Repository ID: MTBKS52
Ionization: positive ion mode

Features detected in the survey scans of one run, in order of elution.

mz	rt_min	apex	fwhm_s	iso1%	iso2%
275.992	1.62	2.2e1	3	-	-
211.965	1.63	2.2e1	4	-	-
127.041	1.63	1.6e1	5	-	-
141.957	1.65	5.5e1	10	-	-
228.970	1.65	3.9e1	6	-	-
166.059	1.65	2.2e1	4	-	-
113.966	1.67	2.7e1	7	-	-
147.045	1.68	1.9e1	4	-	-
143.035	1.68	1.2e1	10	-	-
256.974	1.69	1.4e1	4	-	-
139.007	1.70	1.9e1	7	-	-
117.938	1.71	1.3e1	4	-	-
259.967	1.71	1.3e1	5	-	-
154.999	1.72	1.5e1	4	-	-
396.026	1.74	1.3e1	6	-	-
104.105	1.75	1.4e1	9	-	-
128.954	1.76	2.7e1	7	-	-
127.042	1.77	2.0e1	4	-	-
143.958	1.77	1.6e1	10	-	-
121.066	1.79	2.0e1	6	-	-
514.124	1.80	6.4e1	5	-	-
696.073	1.81	4.9e1	3	-	-
538.126	1.81	3.3e1	2	-	-
323.583	1.82	1.7e1	3	-	-
344.000	1.83	2.6e1	5	-	-
542.065	1.84	5.5e1	3	-	-
119.052	1.84	2.9e1	3	-	-
385.104	1.85	1.7e1	3	-	-
479.061	1.85	1.2e1	5	-	-
471.068	1.87	1.2e1	4	-	-
308.081	1.88	5.0e1	4	-	-
219.132	1.88	4.8e1	3	-	-
524.191	1.88	4.4e1	4	-	-
119.049	1.88	3.8e1	3	-	-
666.064	1.88	2.9e1	4	-	-
484.113	1.89	5.0e1	4	-	-
355.073	1.89	3.6e1	2	-	-
152.057	1.89	5.8e1	4	-	-
241.157	1.89	4.7e1	7	-	-
189.957	1.89	3.8e1	4	-	-
